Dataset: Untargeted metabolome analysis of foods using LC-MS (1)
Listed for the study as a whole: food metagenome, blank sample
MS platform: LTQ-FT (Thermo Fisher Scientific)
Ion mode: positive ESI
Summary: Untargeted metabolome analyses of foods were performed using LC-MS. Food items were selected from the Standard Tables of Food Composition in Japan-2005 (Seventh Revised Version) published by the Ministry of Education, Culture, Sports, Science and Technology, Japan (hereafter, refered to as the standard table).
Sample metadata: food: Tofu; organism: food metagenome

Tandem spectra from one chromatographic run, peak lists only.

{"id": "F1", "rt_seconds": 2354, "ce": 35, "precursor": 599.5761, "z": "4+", "ms2": [[485.584, 100], [486.461, 7], [535.031, 10], [644.943, 8], [647.493, 13], [665.078, 15], [682.100, 8], [695.435, 10], [705.407, 8], [714.107, 13], [732.570, 11], [872.602, 14], [969.621, 11], [1947.754, 7]]}

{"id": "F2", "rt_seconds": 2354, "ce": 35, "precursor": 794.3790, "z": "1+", "ms2": [[665.946, 13], [683.721, 12], [730.045, 13], [739.821, 12], [745.092, 13], [757.588, 17], [761.024, 19], [762.856, 13], [764.037, 24], [770.864, 21], [775.186, 100], [776.000, 33], [782.383, 24], [785.117, 21]]}

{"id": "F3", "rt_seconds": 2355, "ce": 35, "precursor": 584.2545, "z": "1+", "ms2": [[224.853, 8], [243.959, 8], [369.791, 14], [386.980, 29], [388.060, 19], [404.660, 66], [406.072, 23], [417.231, 9], [498.382, 11], [561.362, 100], [562.351, 18], [566.295, 9], [567.012, 18], [575.424, 11]]}

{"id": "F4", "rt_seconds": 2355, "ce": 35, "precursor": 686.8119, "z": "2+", "ms2": [[546.250, 28], [613.417, 15], [625.429, 13], [645.324, 35], [668.919, 13], [677.925, 21], [728.383, 40], [827.374, 60], [974.464, 64], [975.442, 14], [1099.510, 17], [1105.352, 32], [1170.562, 100], [1171.551, 24]]}

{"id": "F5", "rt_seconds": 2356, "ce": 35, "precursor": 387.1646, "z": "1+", "ms2": [[161.009, 16], [162.061, 20], [164.886, 42], [165.955, 29], [190.174, 5], [206.980, 60], [208.093, 100], [224.947, 29], [226.019, 55], [323.800, 11], [352.261, 6], [369.319, 5], [370.258, 45], [379.175, 8]]}

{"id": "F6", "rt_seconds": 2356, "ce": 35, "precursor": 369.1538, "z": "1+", "ms2": [[116.056, 8], [178.822, 8], [189.042, 8], [207.045, 18], [224.907, 9], [227.194, 9], [238.076, 54], [291.019, 8], [315.320, 9], [323.289, 8], [327.034, 61], [339.188, 15], [351.027, 100], [359.822, 9]]}

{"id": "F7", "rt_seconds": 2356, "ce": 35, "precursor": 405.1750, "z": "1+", "ms2": [[131.048, 10], [191.067, 6], [209.107, 100], [256.103, 9], [325.223, 9], [349.867, 6], [362.207, 7], [385.182, 11], [388.062, 37], [388.678, 4]]}

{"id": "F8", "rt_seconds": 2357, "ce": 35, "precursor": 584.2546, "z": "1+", "ms2": [[243.871, 14], [369.991, 7], [386.696, 26], [387.899, 39], [404.768, 45], [405.912, 43], [498.831, 6], [548.308, 11], [561.410, 100], [562.520, 9], [566.482, 13], [567.184, 23], [568.123, 9], [572.922, 9]]}

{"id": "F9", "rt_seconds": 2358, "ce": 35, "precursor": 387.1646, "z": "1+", "ms2": [[137.028, 6], [161.111, 17], [162.057, 13], [164.911, 30], [165.965, 39], [188.850, 8], [190.013, 13], [206.901, 66], [207.930, 100], [224.881, 32], [225.962, 61], [314.813, 6], [369.429, 12], [370.297, 53]]}

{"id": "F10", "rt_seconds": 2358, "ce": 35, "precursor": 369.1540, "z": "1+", "ms2": [[173.062, 17], [206.899, 33], [224.912, 58], [238.066, 43], [277.203, 15], [279.261, 17], [298.204, 32], [327.219, 28], [328.143, 9], [333.082, 46], [335.108, 11], [350.233, 15], [351.266, 100], [360.078, 14]]}

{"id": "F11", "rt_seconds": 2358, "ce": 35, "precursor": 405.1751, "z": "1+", "ms2": [[131.057, 7], [149.949, 7], [209.137, 100], [271.093, 7], [300.817, 5], [303.116, 13], [325.302, 9], [326.977, 10], [364.886, 11], [388.381, 11], [396.661, 12]]}

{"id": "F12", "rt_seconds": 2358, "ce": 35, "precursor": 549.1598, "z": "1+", "ms2": [[255.196, 50], [417.124, 100]]}

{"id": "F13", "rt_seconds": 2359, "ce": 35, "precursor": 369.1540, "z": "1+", "ms2": [[143.070, 17], [161.155, 24], [164.923, 24], [207.012, 43], [225.097, 31], [227.111, 26], [238.156, 16], [315.072, 15], [325.018, 12], [327.285, 40], [328.242, 20], [333.105, 36], [351.193, 100], [354.014, 27]]}

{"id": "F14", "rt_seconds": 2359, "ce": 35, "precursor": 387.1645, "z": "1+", "ms2": [[137.141, 9], [161.154, 32], [162.030, 26], [165.045, 54], [166.029, 47], [189.113, 12], [190.124, 11], [206.965, 80], [208.023, 100], [224.951, 54], [226.104, 50], [323.895, 23], [369.104, 13], [370.138, 53]]}

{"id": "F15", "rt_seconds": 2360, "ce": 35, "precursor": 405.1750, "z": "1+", "ms2": [[130.935, 16], [191.107, 28], [209.121, 100], [218.260, 7], [325.047, 16], [343.237, 17], [352.039, 6], [360.202, 11], [375.196, 6], [378.743, 9], [383.749, 10], [388.295, 29], [389.160, 8], [397.119, 27]]}

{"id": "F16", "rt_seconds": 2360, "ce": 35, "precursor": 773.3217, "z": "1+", "ms2": [[405.935, 23], [455.264, 34], [486.516, 23], [492.364, 19], [495.029, 33], [532.386, 22], [592.584, 17], [608.708, 17], [627.385, 21], [647.633, 65], [706.452, 100], [721.075, 48], [722.212, 60], [729.255, 32]]}

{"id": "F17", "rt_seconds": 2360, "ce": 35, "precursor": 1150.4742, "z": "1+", "ms2": [[585.101, 31], [632.509, 83], [861.422, 49], [864.428, 32], [900.754, 45], [944.225, 100], [976.337, 71], [1008.895, 54], [1027.680, 81], [1048.436, 47], [1086.571, 39], [1090.667, 60], [1100.338, 34], [1122.882, 43]]}

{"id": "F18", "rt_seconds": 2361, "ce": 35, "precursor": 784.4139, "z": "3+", "ms2": [[539.260, 13], [557.228, 6], [772.469, 12], [773.118, 10], [898.288, 100], [899.194, 26], [948.588, 28], [949.269, 37], [984.388, 30], [1035.032, 18], [1070.123, 11], [1070.724, 8], [1977.018, 11], [1987.457, 5]]}

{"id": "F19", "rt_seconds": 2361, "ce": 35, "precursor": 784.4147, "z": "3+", "ms2": [[521.355, 4], [539.326, 10], [557.291, 5], [772.675, 14], [898.253, 100], [948.724, 49], [975.400, 7], [984.306, 26], [1034.781, 15], [1070.344, 13], [1933.028, 7], [1975.337, 15]]}

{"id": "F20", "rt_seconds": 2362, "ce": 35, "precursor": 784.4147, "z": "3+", "ms2": [[539.292, 14], [772.745, 23], [898.320, 100], [899.301, 26], [948.868, 47], [949.622, 9], [975.330, 6], [984.213, 23], [984.972, 12], [1034.848, 13], [1035.846, 7], [1070.371, 13], [1954.884, 11], [1998.687, 33]]}

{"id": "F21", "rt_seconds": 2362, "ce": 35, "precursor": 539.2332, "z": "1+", "ms2": [[206.964, 40], [224.997, 78], [242.867, 36], [351.155, 20], [359.274, 45], [368.920, 14], [376.920, 63], [387.251, 92], [464.513, 11], [476.695, 10], [485.004, 12], [520.466, 15], [521.171, 100], [527.177, 21]]}

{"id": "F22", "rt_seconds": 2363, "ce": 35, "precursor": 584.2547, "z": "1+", "ms2": [[189.018, 6], [207.116, 13], [225.021, 35], [242.892, 39], [368.432, 34], [369.088, 12], [386.446, 19], [387.091, 100], [404.389, 62], [405.047, 65], [535.599, 9], [561.366, 9], [565.861, 7], [566.529, 13]]}

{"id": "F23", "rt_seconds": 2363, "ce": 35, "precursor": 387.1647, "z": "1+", "ms2": [[137.056, 6], [146.946, 5], [161.066, 31], [164.950, 57], [188.895, 13], [197.234, 4], [207.086, 100], [225.006, 69], [351.318, 4], [369.243, 32]]}

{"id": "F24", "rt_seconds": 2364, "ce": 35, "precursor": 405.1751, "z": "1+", "ms2": [[153.024, 12], [252.216, 16], [259.162, 12], [301.300, 45], [303.255, 26], [304.127, 25], [351.275, 17], [352.117, 22], [363.377, 20], [374.248, 38], [386.057, 12], [386.804, 20], [387.413, 100], [397.087, 14]]}

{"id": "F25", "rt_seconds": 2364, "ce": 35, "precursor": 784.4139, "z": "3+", "ms2": [[539.376, 6], [557.273, 6], [772.583, 12], [898.371, 100], [899.250, 21], [948.842, 44], [949.664, 8], [984.285, 25], [1034.717, 17], [1070.266, 10], [1857.256, 21], [1956.030, 15], [1976.197, 12], [1989.049, 7]]}

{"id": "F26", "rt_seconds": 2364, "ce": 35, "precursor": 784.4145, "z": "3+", "ms2": [[521.451, 5], [539.408, 18], [557.359, 8], [772.775, 21], [849.722, 6], [898.045, 100], [898.753, 65], [948.797, 66], [975.088, 7], [984.338, 44], [1025.948, 8], [1034.740, 24], [1070.398, 18], [1977.820, 10]]}

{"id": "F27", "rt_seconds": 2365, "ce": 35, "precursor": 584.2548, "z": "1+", "ms2": [[207.022, 6], [225.075, 22], [242.809, 35], [367.308, 8], [386.952, 100], [404.254, 46], [405.042, 82], [515.922, 13], [535.747, 14], [540.808, 8], [548.721, 6], [561.001, 20], [565.520, 6], [573.494, 6]]}

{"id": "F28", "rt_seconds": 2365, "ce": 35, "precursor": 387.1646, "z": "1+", "ms2": [[136.967, 8], [146.947, 4], [161.004, 21], [164.986, 51], [188.991, 16], [207.008, 100], [224.972, 61], [351.057, 6], [369.157, 38]]}

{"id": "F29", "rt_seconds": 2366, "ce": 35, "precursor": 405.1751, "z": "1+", "ms2": [[164.931, 16], [243.172, 31], [302.184, 15], [306.239, 22], [307.336, 14], [340.901, 39], [349.709, 13], [355.322, 15], [361.164, 18], [362.709, 23], [369.047, 26], [369.933, 51], [386.848, 100], [388.346, 57]]}

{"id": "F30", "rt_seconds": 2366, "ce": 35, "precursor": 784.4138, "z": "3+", "ms2": [[539.304, 15], [557.309, 9], [772.835, 37], [898.098, 100], [898.775, 81], [948.882, 76], [949.635, 10], [984.351, 47], [1034.856, 24], [1070.057, 13], [1070.770, 13], [1898.451, 11], [1959.363, 11], [1981.050, 11]]}

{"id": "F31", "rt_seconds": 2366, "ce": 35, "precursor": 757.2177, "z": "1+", "ms2": [[287.195, 100], [432.896, 14], [449.063, 40], [472.986, 12], [559.292, 14], [577.082, 22], [594.827, 44], [610.889, 45], [653.238, 11], [731.638, 12], [732.700, 12], [739.206, 17], [740.291, 29], [748.314, 36]]}

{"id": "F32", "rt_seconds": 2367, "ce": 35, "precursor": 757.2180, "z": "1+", "ms2": [[287.137, 100], [432.904, 10], [449.127, 40], [485.431, 14], [541.214, 22], [576.993, 32], [595.123, 36], [611.021, 40], [625.075, 14], [637.151, 13], [653.112, 18], [697.212, 9], [743.673, 17], [746.039, 11]]}

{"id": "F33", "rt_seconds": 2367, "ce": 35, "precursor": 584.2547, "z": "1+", "ms2": [[224.941, 20], [242.934, 27], [368.657, 26], [387.006, 86], [404.364, 17], [404.997, 100], [522.993, 6], [535.830, 14], [538.641, 6], [547.994, 14], [564.624, 7], [566.410, 15], [567.063, 9], [574.245, 13]]}

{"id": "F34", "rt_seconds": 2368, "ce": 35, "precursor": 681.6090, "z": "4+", "ms2": [[271.099, 94], [433.071, 52], [499.553, 37], [519.092, 71], [549.022, 31], [563.646, 20], [566.394, 20], [722.796, 71], [723.689, 21], [796.673, 19], [844.525, 64], [845.212, 100], [1964.310, 20], [1993.411, 73]]}

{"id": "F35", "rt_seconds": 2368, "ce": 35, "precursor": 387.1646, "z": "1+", "ms2": [[137.017, 11], [147.138, 5], [161.066, 11], [165.031, 44], [189.106, 14], [197.149, 5], [207.066, 100], [224.973, 68], [333.174, 7], [350.998, 5], [369.191, 50], [371.176, 4]]}

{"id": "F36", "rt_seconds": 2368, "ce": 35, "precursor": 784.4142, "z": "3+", "ms2": [[539.324, 23], [557.338, 9], [772.711, 18], [898.073, 100], [898.678, 41], [948.781, 45], [984.261, 45], [1034.934, 22], [1070.202, 16], [1891.900, 41], [1951.775, 12], [1965.832, 8], [1985.697, 37], [1996.306, 16]]}

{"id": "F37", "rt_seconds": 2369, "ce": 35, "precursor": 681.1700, "ms2": [[271.064, 100], [433.103, 52], [499.508, 18], [501.885, 5], [510.383, 6], [519.155, 80], [548.939, 10], [566.373, 10], [595.037, 6], [605.505, 13], [632.507, 5], [640.644, 12], [655.378, 6], [673.209, 7]]}

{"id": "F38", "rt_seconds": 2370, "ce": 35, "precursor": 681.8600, "ms2": [[271.075, 100], [272.140, 10], [433.114, 62], [491.024, 11], [493.328, 10], [499.371, 14], [510.414, 13], [519.087, 98], [520.258, 16], [549.147, 28], [563.657, 15], [566.362, 30], [605.518, 17], [655.557, 10]]}

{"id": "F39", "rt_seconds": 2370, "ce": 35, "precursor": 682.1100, "ms2": [[271.082, 100], [272.052, 17], [433.096, 48], [434.080, 12], [461.901, 8], [499.485, 25], [501.579, 8], [519.089, 90], [520.186, 27], [549.099, 20], [563.502, 11], [566.386, 27], [605.607, 21], [632.619, 11]]}

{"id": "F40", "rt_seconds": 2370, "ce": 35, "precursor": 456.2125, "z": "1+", "ms2": [[315.223, 100], [410.129, 5], [411.264, 7], [428.255, 63], [438.065, 5], [439.332, 45]]}

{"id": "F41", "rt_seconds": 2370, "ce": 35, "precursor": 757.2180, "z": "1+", "ms2": [[287.048, 43], [328.325, 34], [449.998, 36], [463.965, 39], [534.603, 28], [596.095, 100], [641.017, 47], [659.388, 46], [682.429, 26], [685.973, 57], [717.725, 31], [724.014, 23], [744.355, 28], [746.310, 33]]}

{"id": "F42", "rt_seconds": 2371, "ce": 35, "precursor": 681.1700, "ms2": [[271.122, 100], [433.038, 43], [519.073, 83], [548.938, 5], [563.529, 5], [566.375, 5], [595.111, 8], [640.556, 9]]}

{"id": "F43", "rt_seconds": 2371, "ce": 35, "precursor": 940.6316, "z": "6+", "ms2": [[982.154, 88], [1078.222, 24], [1082.167, 91], [1088.651, 44], [1096.112, 25], [1097.870, 22], [1099.481, 100], [1101.408, 34], [1138.842, 27], [1166.623, 69], [1170.791, 73], [1227.100, 77], [1892.760, 24], [1987.636, 23]]}

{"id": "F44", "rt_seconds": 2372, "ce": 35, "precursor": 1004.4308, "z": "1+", "ms2": [[362.002, 8], [530.309, 17], [625.185, 8], [643.297, 53], [687.420, 25], [704.290, 16], [742.310, 31], [815.626, 29], [816.435, 88], [833.367, 100], [873.141, 17], [890.407, 19], [986.413, 20], [987.373, 42]]}

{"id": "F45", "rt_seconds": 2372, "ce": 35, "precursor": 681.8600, "ms2": [[271.087, 100], [272.112, 8], [433.071, 58], [434.192, 10], [499.484, 11], [519.132, 91], [520.068, 12], [549.108, 4], [566.515, 12], [595.028, 9], [605.615, 8], [632.838, 6]]}

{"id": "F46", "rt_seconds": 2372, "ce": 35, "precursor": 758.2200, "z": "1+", "ms2": [[287.029, 51], [288.126, 86], [455.477, 33], [705.212, 55], [725.212, 39], [727.455, 62], [730.404, 62], [736.288, 39], [739.192, 100], [740.357, 40], [744.703, 58], [746.479, 45], [748.147, 85], [750.424, 55]]}

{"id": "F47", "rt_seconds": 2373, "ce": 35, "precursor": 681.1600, "ms2": [[271.087, 100], [433.189, 58], [499.372, 5], [519.077, 80], [595.170, 11]]}

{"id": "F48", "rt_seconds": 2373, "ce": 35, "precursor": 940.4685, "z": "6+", "ms2": [[735.409, 15], [982.076, 71], [1082.217, 100], [1096.193, 15], [1099.628, 77], [1101.439, 30], [1109.829, 19], [1138.754, 41], [1166.274, 24], [1166.930, 21], [1170.835, 39], [1227.180, 82], [1272.328, 18], [1999.322, 18]]}

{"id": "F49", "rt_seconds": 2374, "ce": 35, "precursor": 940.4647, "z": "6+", "ms2": [[735.404, 22], [982.065, 99], [1078.424, 31], [1081.894, 100], [1082.549, 56], [1088.653, 22], [1096.141, 39], [1099.577, 98], [1101.347, 37], [1138.867, 51], [1166.576, 40], [1171.015, 54], [1227.061, 83], [1227.785, 24]]}

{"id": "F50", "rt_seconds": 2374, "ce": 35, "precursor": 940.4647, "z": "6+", "ms2": [[735.460, 17], [981.973, 75], [1078.420, 29], [1082.032, 100], [1088.474, 11], [1095.862, 15], [1097.952, 11], [1099.438, 67], [1101.716, 13], [1109.777, 18], [1138.821, 30], [1166.494, 47], [1170.850, 52], [1227.213, 73]]}

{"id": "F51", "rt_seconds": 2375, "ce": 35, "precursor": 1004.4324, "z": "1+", "ms2": [[475.123, 11], [530.237, 16], [590.251, 9], [643.392, 50], [687.114, 23], [704.357, 18], [742.414, 30], [798.399, 17], [816.186, 100], [833.399, 98], [873.407, 28], [969.540, 10], [986.337, 27], [987.313, 40]]}

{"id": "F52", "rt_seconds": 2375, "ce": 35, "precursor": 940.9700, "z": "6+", "ms2": [[735.433, 15], [918.995, 19], [981.950, 50], [1078.578, 29], [1082.104, 100], [1099.519, 62], [1101.236, 15], [1109.820, 19], [1138.516, 27], [1166.680, 41], [1170.914, 63], [1227.022, 31], [1227.656, 32], [1272.307, 19]]}

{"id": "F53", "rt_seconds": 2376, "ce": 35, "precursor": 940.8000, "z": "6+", "ms2": [[981.937, 53], [1078.537, 20], [1082.084, 100], [1088.211, 14], [1095.829, 21], [1099.625, 47], [1101.557, 22], [1109.653, 16], [1139.032, 16], [1166.237, 27], [1170.746, 42], [1226.801, 20], [1227.457, 56], [1272.075, 18]]}

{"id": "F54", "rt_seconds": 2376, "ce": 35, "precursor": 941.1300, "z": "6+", "ms2": [[919.312, 22], [982.110, 88], [1078.707, 21], [1082.015, 100], [1095.897, 37], [1099.477, 82], [1101.678, 49], [1138.992, 36], [1166.478, 35], [1170.858, 52], [1227.270, 69], [1272.427, 32], [1974.061, 29], [1983.647, 41]]}

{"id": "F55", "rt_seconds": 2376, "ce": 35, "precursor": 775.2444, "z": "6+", "ms2": [[742.162, 7], [745.024, 100], [746.210, 5], [757.890, 5], [890.467, 5], [893.793, 51]]}

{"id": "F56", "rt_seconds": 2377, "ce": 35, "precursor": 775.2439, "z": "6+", "ms2": [[741.982, 9], [745.108, 100], [893.913, 49]]}

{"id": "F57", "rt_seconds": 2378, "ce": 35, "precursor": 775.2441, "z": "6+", "ms2": [[742.148, 8], [745.045, 100], [758.141, 5], [893.818, 45], [1973.864, 5]]}

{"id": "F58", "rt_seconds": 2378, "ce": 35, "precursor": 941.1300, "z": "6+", "ms2": [[982.049, 70], [1082.100, 100], [1088.535, 23], [1099.415, 46], [1101.674, 27], [1109.626, 29], [1138.516, 30], [1139.295, 27], [1166.557, 22], [1170.599, 29], [1171.338, 32], [1227.063, 52], [1272.370, 47], [1895.303, 35]]}

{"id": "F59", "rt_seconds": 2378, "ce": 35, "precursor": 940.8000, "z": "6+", "ms2": [[735.480, 18], [982.062, 95], [1078.490, 37], [1082.060, 100], [1099.467, 99], [1101.545, 37], [1102.669, 18], [1109.662, 32], [1138.851, 29], [1166.695, 41], [1170.919, 57], [1227.298, 57], [1272.240, 27], [1944.872, 36]]}

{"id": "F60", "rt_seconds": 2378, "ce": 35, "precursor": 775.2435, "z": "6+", "ms2": [[742.205, 8], [745.064, 100], [893.876, 39]]}

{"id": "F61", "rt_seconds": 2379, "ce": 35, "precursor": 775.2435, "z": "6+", "ms2": [[742.153, 9], [744.950, 100], [745.933, 5], [758.172, 7], [848.449, 4], [893.754, 42], [1972.709, 6]]}

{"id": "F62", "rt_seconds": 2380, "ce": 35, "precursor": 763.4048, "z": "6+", "ms2": [[730.206, 12], [733.187, 100], [834.407, 4], [879.620, 44]]}

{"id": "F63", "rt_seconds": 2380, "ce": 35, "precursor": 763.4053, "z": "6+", "ms2": [[730.294, 8], [733.254, 100], [876.157, 4], [879.689, 33], [1998.687, 5]]}

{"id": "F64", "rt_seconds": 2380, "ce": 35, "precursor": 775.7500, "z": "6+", "ms2": [[742.123, 9], [745.071, 100], [758.177, 6], [848.680, 4], [893.953, 48]]}

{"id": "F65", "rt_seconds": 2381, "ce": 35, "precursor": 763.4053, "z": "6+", "ms2": [[730.241, 10], [733.134, 100], [734.147, 6], [834.511, 4], [879.562, 56], [1966.416, 4]]}

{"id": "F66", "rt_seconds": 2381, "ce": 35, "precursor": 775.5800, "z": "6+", "ms2": [[742.178, 8], [745.060, 100], [848.832, 5], [893.808, 42]]}

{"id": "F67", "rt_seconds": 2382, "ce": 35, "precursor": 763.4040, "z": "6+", "ms2": [[722.712, 5], [730.308, 11], [733.229, 100], [834.407, 5], [879.584, 45]]}

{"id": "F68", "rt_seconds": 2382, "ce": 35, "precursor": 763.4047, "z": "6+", "ms2": [[730.332, 8], [733.204, 100], [879.579, 46], [1996.190, 6]]}

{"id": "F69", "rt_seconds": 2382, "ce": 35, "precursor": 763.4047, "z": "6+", "ms2": [[729.972, 5], [733.108, 100], [879.577, 44]]}

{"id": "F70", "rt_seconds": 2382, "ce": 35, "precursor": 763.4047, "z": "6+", "ms2": [[730.267, 10], [733.266, 100], [879.643, 41]]}

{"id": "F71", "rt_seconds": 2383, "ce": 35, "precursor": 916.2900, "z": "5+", "ms2": [[876.084, 17], [879.563, 100], [985.658, 6], [1099.189, 31], [1964.521, 6]]}

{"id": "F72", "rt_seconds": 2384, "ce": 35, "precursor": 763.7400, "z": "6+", "ms2": [[730.376, 10], [733.158, 100], [734.272, 5], [879.591, 46]]}

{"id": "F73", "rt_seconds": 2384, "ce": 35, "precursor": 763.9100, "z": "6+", "ms2": [[730.282, 9], [733.196, 100], [834.551, 5], [879.632, 43], [1943.767, 9]]}

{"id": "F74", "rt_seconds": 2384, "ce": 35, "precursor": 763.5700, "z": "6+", "ms2": [[730.178, 11], [733.158, 100], [876.196, 5], [879.555, 51], [1995.457, 5]]}

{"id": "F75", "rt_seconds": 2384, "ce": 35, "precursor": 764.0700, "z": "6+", "ms2": [[730.396, 8], [733.248, 100], [834.336, 4], [876.394, 4], [879.665, 42]]}

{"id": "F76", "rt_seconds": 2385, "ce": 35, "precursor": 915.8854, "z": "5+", "ms2": [[876.122, 13], [879.604, 100], [985.816, 7], [1098.601, 5], [1099.239, 28]]}

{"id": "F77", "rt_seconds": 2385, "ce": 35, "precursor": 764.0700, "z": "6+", "ms2": [[730.274, 7], [733.264, 100], [879.669, 44]]}

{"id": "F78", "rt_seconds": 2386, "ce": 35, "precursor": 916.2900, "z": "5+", "ms2": [[876.244, 10], [879.616, 100], [986.069, 5], [1099.173, 33], [1928.319, 6]]}

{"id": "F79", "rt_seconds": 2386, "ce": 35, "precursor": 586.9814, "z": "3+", "ms2": [[499.890, 16], [535.086, 44], [549.126, 6], [575.608, 5], [641.183, 31], [691.352, 7], [714.657, 17], [749.188, 14], [758.205, 100], [831.839, 13]]}

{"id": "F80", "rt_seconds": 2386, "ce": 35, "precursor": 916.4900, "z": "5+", "ms2": [[876.192, 14], [879.649, 100], [1099.080, 24], [1099.769, 9]]}

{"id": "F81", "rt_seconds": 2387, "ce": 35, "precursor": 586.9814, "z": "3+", "ms2": [[499.951, 16], [526.425, 5], [535.105, 45], [549.026, 6], [575.626, 6], [640.993, 16], [641.768, 12], [691.400, 5], [714.834, 21], [748.976, 6], [749.757, 8], [758.232, 100], [759.091, 16], [831.766, 11]]}

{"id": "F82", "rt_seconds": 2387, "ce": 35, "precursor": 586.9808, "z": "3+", "ms2": [[245.061, 7], [499.815, 24], [535.070, 89], [548.974, 17], [558.242, 9], [575.298, 7], [641.186, 46], [691.446, 9], [714.700, 43], [749.209, 21], [758.025, 100], [758.677, 98], [831.847, 19], [836.675, 9]]}

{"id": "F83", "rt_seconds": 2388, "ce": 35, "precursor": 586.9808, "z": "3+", "ms2": [[499.938, 22], [534.871, 38], [535.636, 21], [549.114, 6], [575.684, 8], [641.009, 17], [641.675, 13], [691.389, 7], [714.755, 17], [749.186, 16], [758.263, 100], [759.079, 16], [831.581, 8], [832.226, 10]]}

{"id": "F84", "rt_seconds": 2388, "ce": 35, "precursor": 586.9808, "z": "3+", "ms2": [[245.059, 11], [499.959, 27], [535.111, 73], [535.986, 6], [548.860, 9], [576.006, 8], [641.165, 42], [691.429, 13], [714.461, 12], [715.169, 18], [749.291, 25], [758.029, 74], [758.657, 100], [831.862, 17]]}

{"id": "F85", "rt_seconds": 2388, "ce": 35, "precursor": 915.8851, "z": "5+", "ms2": [[876.181, 12], [879.600, 100], [1099.292, 30], [1969.810, 6]]}

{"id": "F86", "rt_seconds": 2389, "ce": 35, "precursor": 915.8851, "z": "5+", "ms2": [[875.972, 9], [879.567, 100], [985.388, 6], [1042.563, 5], [1094.564, 4], [1099.108, 35], [1912.965, 4], [1990.392, 8]]}

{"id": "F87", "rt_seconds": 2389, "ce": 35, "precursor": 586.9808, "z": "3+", "ms2": [[245.065, 4], [499.899, 15], [535.028, 43], [548.969, 10], [575.680, 6], [641.193, 26], [691.418, 7], [714.692, 18], [749.268, 14], [758.224, 100], [759.060, 5], [831.829, 13]]}

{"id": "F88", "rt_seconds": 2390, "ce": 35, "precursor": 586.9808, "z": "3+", "ms2": [[245.081, 7], [499.997, 19], [526.341, 4], [535.089, 45], [549.096, 11], [575.739, 8], [641.124, 31], [691.406, 7], [714.704, 24], [715.476, 5], [749.125, 13], [758.256, 100], [759.092, 19], [831.799, 15]]}

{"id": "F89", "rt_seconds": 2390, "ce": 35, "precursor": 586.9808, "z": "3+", "ms2": [[245.018, 5], [499.822, 16], [535.095, 51], [536.077, 7], [549.045, 8], [576.037, 6], [641.186, 26], [642.040, 4], [691.447, 6], [714.774, 20], [749.241, 18], [758.287, 100], [759.157, 21], [831.815, 11]]}

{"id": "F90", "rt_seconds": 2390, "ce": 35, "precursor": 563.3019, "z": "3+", "ms2": [[245.083, 5], [476.264, 13], [499.512, 29], [549.054, 29], [605.576, 22], [678.908, 9], [679.530, 13], [691.442, 6], [713.727, 17], [722.711, 100], [723.603, 14], [796.241, 11]]}

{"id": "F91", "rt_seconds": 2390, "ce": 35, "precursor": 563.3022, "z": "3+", "ms2": [[245.124, 6], [476.244, 26], [479.231, 4], [499.513, 38], [549.105, 43], [592.392, 5], [605.555, 43], [679.184, 26], [691.501, 6], [713.728, 29], [722.486, 100], [723.106, 72], [787.276, 6], [796.214, 22]]}
